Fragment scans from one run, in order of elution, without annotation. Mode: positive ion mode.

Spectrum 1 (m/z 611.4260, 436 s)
{"ions": [[317.2087,100.0],[318.2078,19.1],[319.2209,10.5],[306.1610,8.6],[174.0950,6.4],[389.2685,6.1],[355.2217,5.9],[425.3928,5.9],[242.2844,5.8],[423.2371,5.5],[149.0413,5.3],[205.9091,5.3],[378.1866,5.3],[93.0652,4.9]]}

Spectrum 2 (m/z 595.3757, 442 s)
{"ions": [[319.2251,100.0],[301.1400,38.3],[595.3787,29.1],[320.2274,19.2],[317.2076,14.1],[302.1427,8.6],[319.3466,6.6],[87.9110,5.3],[242.2881,5.3],[310.3035,5.3],[455.1507,5.2],[317.1166,5.0],[318.2056,5.0],[339.0880,5.0]]}

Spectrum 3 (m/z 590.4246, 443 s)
{"ions": [[319.2236,100.0],[279.2335,57.8],[149.0247,37.7],[297.2466,28.4],[211.1362,22.2],[279.1646,20.9],[500.3734,17.4],[131.0749,16.8],[241.9349,16.4],[205.0818,16.1],[441.3094,15.5],[166.0975,14.1],[158.9115,13.2],[178.1629,13.2]]}

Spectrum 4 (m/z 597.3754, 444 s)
{"ions": [[319.2240,100.0],[301.1390,18.0],[320.2249,16.0],[595.3791,10.6],[321.2327,5.8],[319.2733,4.4],[302.1438,4.0],[251.2332,4.0],[231.2158,2.8],[246.1735,2.6],[257.1437,2.6],[133.0837,2.5],[239.1292,2.5],[201.1532,2.5]]}

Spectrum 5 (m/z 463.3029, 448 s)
{"ions": [[463.3031,100.0],[127.0374,27.5],[298.2546,18.5],[199.0955,17.8],[202.1159,15.1],[162.1301,14.4],[247.1634,14.4],[313.0866,14.2],[203.0156,14.0],[200.1144,13.5],[215.0856,12.9],[169.0439,12.7],[233.9384,12.0],[149.0121,11.4]]}

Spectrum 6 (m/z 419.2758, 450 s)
{"ions": [[419.2753,100.0],[293.1325,20.3],[99.0435,16.3],[320.9914,15.2],[84.9597,13.7],[319.1903,12.9],[85.1009,12.4],[184.0801,12.4],[195.1346,12.2],[171.0657,11.3],[273.1843,11.3],[371.3290,11.3],[371.2409,11.1],[123.0452,10.9]]}

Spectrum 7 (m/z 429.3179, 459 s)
{"ions": [[429.3166,100.0],[131.0628,10.2],[416.1835,10.2],[348.8017,9.5],[202.1666,9.4],[327.0779,9.4],[340.1062,9.4],[417.3888,9.4],[189.0926,9.0],[130.0754,8.6],[209.1190,8.0],[355.1940,7.7],[355.2202,7.6],[226.9467,7.4]]}

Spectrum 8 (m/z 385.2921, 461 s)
{"ions": [[385.2916,100.0],[327.0741,21.1],[151.0451,10.7],[153.1362,10.6],[324.3270,10.6],[363.0367,10.2],[86.0940,9.9],[118.0670,9.9],[226.1179,9.8],[157.1073,9.1],[183.1160,9.0],[193.0272,9.0],[139.0370,8.8],[252.2614,8.8]]}

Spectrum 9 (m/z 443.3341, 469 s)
{"ions": [[443.3319,100.0],[340.3292,12.1],[107.0819,8.0],[321.2358,7.9],[164.1511,7.8],[163.1111,7.5],[283.2619,7.5],[123.1159,7.0],[182.1222,6.8],[121.1016,6.5],[123.0387,6.5],[217.9668,6.3],[141.0507,6.1],[383.3416,5.9]]}

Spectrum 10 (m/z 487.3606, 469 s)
{"ions": [[487.3635,100.0],[243.2880,13.8],[363.1847,13.6],[179.0715,13.0],[133.1014,12.4],[154.9324,12.2],[104.1078,11.6],[193.0384,11.2],[242.2968,11.2],[343.2222,11.2],[159.0042,11.0],[161.0537,10.4],[175.1562,10.4],[323.7167,10.4]]}

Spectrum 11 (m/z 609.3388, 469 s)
{"ions": [[609.3386,100.0],[104.1067,22.2],[184.0702,18.5],[467.3679,13.0],[607.2679,12.2],[242.1947,12.1],[113.1387,11.3],[309.2330,10.3],[109.1010,10.0],[321.2412,9.8],[596.4030,9.8],[217.0726,9.6],[325.2744,9.6],[156.0851,9.5]]}

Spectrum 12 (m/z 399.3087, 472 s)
{"ions": [[399.3057,100.0],[159.0192,21.2],[343.2198,15.9],[114.0540,15.3],[137.0565,14.2],[265.2491,12.9],[147.0386,12.7],[95.0818,12.2],[184.0830,12.2],[162.0744,11.8],[256.2648,11.8],[290.2314,11.4],[393.9850,11.4],[156.9554,11.1]]}

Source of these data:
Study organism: Homo sapiens
Instrument: maXis
Preparation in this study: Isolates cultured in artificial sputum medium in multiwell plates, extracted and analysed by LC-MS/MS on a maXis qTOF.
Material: culture
Medium: artificial sputum medium
Data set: CF Strains ASM Media
Repository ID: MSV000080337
